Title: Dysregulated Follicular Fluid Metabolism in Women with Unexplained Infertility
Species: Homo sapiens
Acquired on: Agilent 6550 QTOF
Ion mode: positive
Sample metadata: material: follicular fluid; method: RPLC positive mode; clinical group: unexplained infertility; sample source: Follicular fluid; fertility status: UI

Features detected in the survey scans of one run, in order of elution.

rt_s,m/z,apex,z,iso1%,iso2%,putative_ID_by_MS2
317,130.1566,6.3e4,1,8,-,
317,255.1559,4.0e4,1,17,-,
317,128.1049,2.2e4,-,-,-,
317,258.1659,2.0e4,-,-,-,
320,416.2228,4.0e5,1,20,-,
320,221.1666,1.3e5,2,26,-,
320,441.3263,8.9e4,1,25,4,
320,319.1681,8.7e4,1,12,4,
320,402.2282,5.9e4,1,18,-,
320,305.2067,4.3e4,1,20,-,
320,407.1831,3.7e4,-,-,-,
320,297.1863,3.2e4,-,-,-,
320,388.2637,3.0e4,1,24,-,
320,226.1764,2.3e4,-,-,-,
320,314.2127,2.1e4,1,22,-,
323,111.0422,1.4e5,1,8,-,
323,303.1736,6.6e4,1,15,-,
323,333.0989,2.6e4,1,23,-,
326,245.1249,5.5e4,1,16,-,
326,317.1539,4.4e4,-,-,-,
326,194.1142,3.8e4,-,-,-,
326,304.2068,3.7e4,-,-,-,
326,259.1614,3.5e4,-,-,-,
326,121.0989,3.3e4,-,-,-,
326,167.1036,3.1e4,1,12,-,
326,149.0934,3.0e4,1,13,-,
326,214.1038,2.3e4,1,17,-,
326,231.1306,2.3e4,-,-,-,
326,285.1988,2.0e4,-,-,-,
326,236.0854,1.9e4,-,-,-,
330,243.1798,7.9e5,2,28,-,
330,344.2234,3.2e5,1,14,-,
330,349.1786,2.9e5,1,13,-,
330,327.1968,1.9e5,1,17,4,
330,302.1917,8.6e4,-,-,-,
330,123.1146,4.3e4,1,9,-,
330,372.2533,3.9e4,-,-,-,
330,102.0897,3.3e4,-,-,-,
330,303.1908,2.8e4,-,-,-,
330,424.2996,2.5e4,1,25,-,
333,485.3530,1.2e6,1,28,4,C26H49N2O6+
333,521.3292,5.0e5,1,27,32,
333,260.1819,1.2e5,1,14,-,
333,265.1869,9.1e4,1,15,-,
333,333.1835,8.8e4,-,-,-,
333,328.2270,2.8e4,1,19,-,
336,238.0961,2.3e6,1,12,29,
336,125.0134,4.2e5,1,7,29,
336,207.0540,1.5e5,1,11,48,
336,220.0854,1.2e5,1,13,29,
336,179.0599,5.5e4,1,13,30,
336,624.2643,5.3e4,1,40,34,
336,300.2127,3.9e4,-,-,-,
336,347.1622,3.7e4,1,14,-,
336,128.0595,2.9e4,-,-,-,
336,165.0079,2.0e4,-,-,-,
336,163.0286,1.8e4,-,-,-,
336,342.2085,1.8e4,1,20,-,
336,152.0235,1.8e4,1,18,34,
338,446.2525,7.2e4,1,21,-,
338,460.2482,4.2e4,1,23,-,
338,451.2092,2.9e4,-,-,-,
338,299.2147,2.1e4,-,-,-,
342,340.2553,6.6e5,1,19,2,
342,308.1814,1.7e5,1,18,-,
342,334.1737,1.1e5,1,18,31,
342,362.2364,1.0e5,1,20,-,
342,178.1198,6.1e4,1,11,-,
342,385.3120,5.0e4,1,21,-,
342,322.2440,3.5e4,1,22,-,
342,358.2371,3.1e4,1,19,-,
342,363.1944,3.1e4,1,17,-,
342,195.0951,2.0e4,-,-,-,
342,325.2165,1.9e4,-,-,-,
345,248.2184,3.0e5,1,13,-,
345,106.0842,8.7e4,-,-,-,
345,360.2329,5.5e4,1,23,-,
345,331.2047,4.7e4,1,19,-,
345,361.1784,2.5e4,1,19,-,
348,387.1754,1.4e6,1,21,3,
348,286.2121,7.8e5,1,19,-,
348,105.0683,3.8e5,1,8,-,
348,345.1036,3.3e5,1,16,-,
348,404.2017,2.5e5,1,21,4,
348,409.1568,1.4e5,1,22,4,
348,585.3668,5.6e4,1,31,6,
348,121.0628,4.6e4,1,9,-,
348,267.1185,4.0e4,1,17,-,
348,281.0978,2.1e4,1,17,-,
348,425.1306,2.1e4,1,25,-,
348,218.1502,2.0e4,-,-,-,
351,388.2499,6.5e5,1,17,2,
351,393.2043,3.1e5,1,15,-,
351,371.2228,1.9e5,1,18,-,
351,418.2167,9.7e4,1,24,-,
351,416.2794,6.2e4,1,17,-,
351,372.2528,4.4e4,1,17,-,
351,377.2089,3.9e4,1,18,8,
351,329.1083,3.7e4,1,20,-,
351,369.1002,3.2e4,1,19,-,
